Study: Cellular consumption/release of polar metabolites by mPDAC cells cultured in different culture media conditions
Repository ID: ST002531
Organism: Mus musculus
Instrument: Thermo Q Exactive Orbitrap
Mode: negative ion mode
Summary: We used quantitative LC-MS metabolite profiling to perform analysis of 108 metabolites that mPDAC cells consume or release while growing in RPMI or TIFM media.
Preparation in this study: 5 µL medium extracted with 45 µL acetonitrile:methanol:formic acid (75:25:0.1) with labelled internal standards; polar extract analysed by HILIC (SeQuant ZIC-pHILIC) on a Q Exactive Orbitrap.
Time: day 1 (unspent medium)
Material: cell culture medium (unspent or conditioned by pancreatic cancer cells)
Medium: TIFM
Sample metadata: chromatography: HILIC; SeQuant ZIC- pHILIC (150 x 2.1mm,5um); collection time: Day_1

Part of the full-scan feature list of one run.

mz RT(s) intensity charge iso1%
403.008 619 7.7e4 - -
216.030 619 5.8e4 - -
293.178 619 5.6e4 - -
94.973 619 5.2e4 - -
293.045 619 4.4e4 - -
327.027 619 4.4e4 - -
301.056 619 3.3e4 - -
170.998 620 1.9e5 - -
326.112 620 1.5e5 - -
331.129 620 1.2e5 - -
96.986 620 1.1e5 - -
271.063 620 7.4e4 - -
865.185 620 5.8e4 - -
334.994 620 5.4e4 - -
250.079 620 5.2e4 - -
662.403 620 5.1e4 - -
137.992 620 4.8e4 - -
271.344 620 4.0e4 - -
199.002 620 3.7e4 - -
98.823 620 3.4e4 - -
74.994 620 3.2e4 - -
162.539 620 3.0e4 - -
85.200 620 2.6e4 - -
115.950 620 2.2e4 - -
106.070 621 1.1e5 - -
226.096 621 9.5e4 - -
159.548 621 6.2e4 - -
290.140 621 6.2e4 - -
465.160 621 5.5e4 - -
384.526 621 3.7e4 - -
411.496 621 3.5e4 - -
287.176 621 3.2e4 - -
165.602 621 3.1e4 - -
152.924 621 2.9e4 - -
158.588 621 2.9e4 - -
117.436 621 2.7e4 - -
122.026 621 2.5e4 - -
75.477 621 2.4e4 - -
133.802 621 2.2e4 - -
130.846 621 2.2e4 - -
123.903 622 1.3e5 - -
159.488 622 1.0e5 - -
637.942 622 7.6e4 - -
174.049 622 7.4e4 - -
152.013 622 6.3e4 - -
116.047 622 5.5e4 - -
276.079 622 4.4e4 - -
104.004 622 3.9e4 - -
167.028 622 3.8e4 - -
463.902 622 3.8e4 - -
188.435 622 3.8e4 - -
173.091 622 3.4e4 - -
88.799 622 3.1e4 - -
115.971 622 3.0e4 - -
85.204 622 2.6e4 - -
81.197 622 2.5e4 - -
159.491 624 1.1e5 - -
149.057 624 9.9e4 - -
122.986 624 9.0e4 - -
141.277 624 7.6e4 - -
294.402 624 5.2e4 - -
340.997 624 4.9e4 - -
98.818 624 4.6e4 - -
115.979 624 4.3e4 - -
216.295 624 4.3e4 - -
232.614 624 4.3e4 - -
436.952 624 4.1e4 - -
481.184 624 4.1e4 - -
506.353 624 4.1e4 - -
256.744 624 4.0e4 - -
301.903 624 3.5e4 - -
90.447 624 3.5e4 - -
107.594 624 3.4e4 - -
115.603 624 3.4e4 - -
109.239 624 3.2e4 - -
104.413 624 3.2e4 - -
237.872 624 3.2e4 - -
138.031 624 3.1e4 - -
211.733 624 3.0e4 - -
98.799 624 3.0e4 - -
74.531 624 3.0e4 - -
121.030 624 2.8e4 - -
74.231 624 2.4e4 - -
74.225 624 2.2e4 - -
205.037 625 6.9e4 - -
175.039 625 6.1e4 - -
662.395 625 6.1e4 - -
350.359 625 5.6e4 - -
159.433 625 4.7e4 - -
159.550 625 4.7e4 - -
523.382 625 4.6e4 - -
188.418 625 4.0e4 - -
146.693 625 3.6e4 - -
245.160 625 3.5e4 - -
264.922 625 3.5e4 - -
97.521 625 3.4e4 - -
74.207 625 3.4e4 - -
192.244 625 3.3e4 - -
384.520 625 3.2e4 - -
179.924 625 3.2e4 - -
74.844 625 3.2e4 - -
121.235 625 3.1e4 - -
78.090 625 2.9e4 - -
108.137 625 2.9e4 - -
85.212 625 2.7e4 - -
93.007 625 2.6e4 - -
116.036 625 2.5e4 - -
166.959 625 2.3e4 - -
152.061 626 1.6e5 - -
303.135 626 1.4e5 - -
329.115 626 1.2e5 - -
193.066 626 1.1e5 - -
334.131 626 7.5e4 - -
151.049 626 6.5e4 - -
325.117 626 6.2e4 - -
148.054 626 4.3e4 - -
136.735 626 4.3e4 - -
586.763 626 4.1e4 - -
360.120 626 3.9e4 - -
109.795 626 3.6e4 - -
144.137 626 3.6e4 - -
128.692 626 3.5e4 - -
97.989 626 3.1e4 - -
149.317 626 2.9e4 - -
85.251 626 2.8e4 - -
113.812 626 2.6e4 - -
140.834 626 2.6e4 - -
201.636 626 2.5e4 - -
86.409 626 2.5e4 - -
155.718 626 2.5e4 - -
320.100 627 2.1e5 - -
315.083 627 1.8e5 - -
173.046 627 1.7e5 - -
193.047 627 1.4e5 - -
151.056 627 1.3e5 - -
136.100 627 9.9e4 - -
753.666 627 7.0e4 - -
151.079 627 6.7e4 - -
167.037 627 6.5e4 - -
326.161 627 6.5e4 - -
159.434 627 5.5e4 - -
294.105 627 5.4e4 - -
271.319 627 5.0e4 - -
156.032 627 4.3e4 - -
119.313 627 3.9e4 - -
498.150 627 3.6e4 - -
159.554 627 3.5e4 - -
221.008 627 3.2e4 - -
94.773 627 2.9e4 - -
232.030 627 2.8e4 - -
72.690 627 2.8e4 - -
74.221 627 2.7e4 - -
269.129 628 1.6e5 - -
321.144 628 1.1e5 - -
423.931 628 7.1e4 - -
342.082 628 7.0e4 - -
334.967 628 6.8e4 - -
250.850 628 4.2e4 - -
74.220 628 3.1e4 - -
121.884 628 2.8e4 - -
93.443 628 2.5e4 - -
74.201 628 2.3e4 - -
87.592 628 2.3e4 - -
151.045 629 1.8e5 - -
300.051 629 1.6e5 - -
165.051 629 1.3e5 - -
256.022 629 9.7e4 - -
154.052 629 8.2e4 - -
337.066 629 6.0e4 - -
92.471 629 4.5e4 - -
151.075 629 3.7e4 - -
184.704 629 3.5e4 - -
127.898 629 3.2e4 - -
81.553 629 2.9e4 - -
185.966 629 2.9e4 - -
283.099 631 5.9e4 - -
279.085 631 5.0e4 - -
255.026 631 3.2e4 - -
322.011 631 3.1e4 - -
114.057 631 2.9e4 - -
271.325 631 2.4e4 - -
113.226 631 2.3e4 - -
130.846 631 2.2e4 - -
79.106 631 2.2e4 - -
136.038 632 2.0e5 - -
310.098 632 5.2e4 - -
184.063 632 3.6e4 - -
105.937 632 2.8e4 - -
334.000 632 2.7e4 - -
96.133 632 2.1e4 - -
115.005 633 2.0e5 - -
305.081 633 1.0e5 1 23
301.068 633 6.6e4 - -
423.939 633 6.2e4 - -
255.068 633 3.4e4 - -
288.116 633 3.3e4 - -
167.059 633 3.1e4 - -
192.025 634 4.5e4 - -
311.142 634 3.7e4 - -
283.042 634 3.3e4 - -
